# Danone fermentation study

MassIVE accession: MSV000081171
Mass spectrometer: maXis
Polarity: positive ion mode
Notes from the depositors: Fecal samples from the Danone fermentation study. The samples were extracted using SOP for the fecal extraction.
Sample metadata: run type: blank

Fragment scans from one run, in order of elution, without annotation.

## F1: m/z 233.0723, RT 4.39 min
m/z 105.032,100;160.990,52;152.032,38;94.117,32;217.024,31;229.029,28;218.070,27;228.978,27;209.055,26;173.057,25;225.058,19.

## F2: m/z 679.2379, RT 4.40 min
m/z 365.135,100;337.103,54;338.113,19;366.136,16;337.057,9;365.077,4;476.010,4.

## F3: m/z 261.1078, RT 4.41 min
m/z 261.109,100;249.050,18;241.153,10;118.920,9;233.168,7;158.058,6;219.831,6;197.009,5.

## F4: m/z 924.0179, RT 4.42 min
m/z 922.011,100;789.990,11;677.973,9;565.965,4;924.023,4;247.933,4.

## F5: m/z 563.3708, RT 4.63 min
m/z 563.375,100;520.490,11;260.928,9;401.489,8;422.497,8;472.783,8;542.987,8;292.038,8;163.076,7;124.080,7;426.943,7;544.066,7;172.088,7;283.161,7.

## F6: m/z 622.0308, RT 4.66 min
m/z 622.026,100;171.875,13;337.111,13;545.921,10;204.937,10;191.043,9;331.952,9;290.942,9;558.003,9;149.052,9;487.056,8;542.987,8;580.932,8;267.007,8.

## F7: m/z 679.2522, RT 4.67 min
m/z 365.136,100;337.103,74;366.139,19;338.101,10;587.031,6;366.171,5;270.996,4;388.820,4;83.048,4;348.996,4;531.838,4;633.363,3;553.031,3;81.070,3.

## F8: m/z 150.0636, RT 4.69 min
m/z 150.063,100;105.031,99;132.001,15;90.904,13;91.058,12;145.029,10;145.161,8.

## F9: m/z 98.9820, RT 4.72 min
m/z 98.983,100;96.007,13;87.000,12;97.010,8.

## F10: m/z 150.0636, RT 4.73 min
m/z 150.064,100;105.033,73;132.005,17;89.061,15;122.016,12.

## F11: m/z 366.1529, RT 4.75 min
m/z 341.232,100;346.233,100;142.948,91;121.097,70;363.824,61;364.650,59;243.090,57;105.031,55;227.928,50;303.151,50;346.267,50;178.992,48;179.031,45;207.114,45.

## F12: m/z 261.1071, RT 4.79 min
m/z 105.034,100;250.023,54;228.959,39;242.237,36;215.023,35;238.878,33;244.218,30;154.946,29;178.887,26.

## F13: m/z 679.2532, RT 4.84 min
m/z 365.137,100;337.106,32;366.138,18;338.109,14;240.033,4;341.986,4;247.018,4;448.948,4;507.509,4;365.023,3;524.064,3;175.108,3;98.986,3;369.152,3.

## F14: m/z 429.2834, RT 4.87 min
m/z 429.286,100;273.070,14;331.095,13;261.236,11;135.118,11;238.004,11;355.217,11;408.051,11;344.381,10;215.130,10;215.021,9;309.289,8;336.003,8;407.058,8.

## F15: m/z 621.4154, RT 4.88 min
m/z 621.423,100;291.933,23;99.986,18;540.011,16;337.099,12;245.938,12;550.742,12;268.001,11;329.963,11;455.980,11;211.939,10;558.022,10;572.738,10;598.031,9.

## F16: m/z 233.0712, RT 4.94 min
m/z 105.032,100;209.069,86;214.950,45;179.000,34;221.073,34;154.943,32;149.009,31;197.013,31;230.085,29;136.920,25;220.020,23.

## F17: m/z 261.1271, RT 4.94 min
m/z 259.114,100;251.113,93;232.962,77;136.934,75;249.055,70;250.926,52;236.834,50;202.054,48;105.030,45;208.851,36.

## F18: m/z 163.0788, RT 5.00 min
m/z 163.076,100;105.033,45;126.056,9;109.939,5;106.034,4.

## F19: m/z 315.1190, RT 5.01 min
m/z 149.059,100;105.033,11;150.061,10.

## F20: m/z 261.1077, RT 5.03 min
m/z 261.111,100;114.952,10;170.904,10;216.946,10;83.082,8;86.094,8;142.951,8;113.056,7;105.031,5;114.920,5.

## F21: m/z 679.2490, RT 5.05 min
m/z 365.135,100;337.104,61;366.145,19;338.105,10;399.012,5;133.825,4;353.172,4;157.092,4;190.955,4;365.084,4;476.080,4;306.849,4;502.019,4;676.981,4.

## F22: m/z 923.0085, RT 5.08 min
m/z 923.015,100;789.986,62;677.976,38;565.960,35;250.912,16;321.931,15;229.920,13;247.931,13;451.960,12;433.939,11;340.922,11;245.936,9;339.937,8;299.927,8.

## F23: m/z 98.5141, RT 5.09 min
m/z 87.005,100;98.513,78;96.523,30.

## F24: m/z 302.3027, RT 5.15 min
m/z 302.305,100;106.085,11;120.084,11;141.091,10;106.073,10;282.879,9;118.902,9;249.140,8;280.937,8;191.014,8;271.041,8;258.273,7;283.284,7;223.192,6.

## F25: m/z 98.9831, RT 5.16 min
m/z 98.984,100;96.007,16;87.003,7;80.972,6;77.998,5.

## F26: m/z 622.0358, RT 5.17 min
m/z 622.030,100;227.932,11;310.014,9;540.001,9;613.124,8;371.074,7;375.960,7;168.107,7;510.887,7;570.725,7;247.931,6;488.186,6;526.988,6;600.052,6.

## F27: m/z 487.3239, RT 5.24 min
m/z 487.325,100;320.951,9;304.949,9;424.523,8;451.042,8;127.051,7;149.016,6;415.231,6;441.050,6;180.958,6;183.022,6;301.004,6;261.022,6;332.933,6.

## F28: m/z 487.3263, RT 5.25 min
m/z 487.322,100;421.090,11;365.131,10;118.920,9;274.060,9;172.073,9;463.040,8;404.962,8;459.957,8;322.233,7;331.995,7;164.929,6;334.877,6;237.031,6.

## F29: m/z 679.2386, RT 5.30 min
m/z 365.136,100;337.106,48;366.138,19;338.107,8;149.061,5;204.832,4;272.847,4;642.443,4;365.213,3;544.797,3;568.974,3;677.205,3;267.019,3;401.444,3.

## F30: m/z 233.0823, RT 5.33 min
m/z 215.021,100;209.067,88;218.943,59;217.166,42;154.942,40;204.020,34;195.055,33;212.005,32;187.958,27;105.033,26;191.967,25;204.984,22;115.073,19;173.087,19.
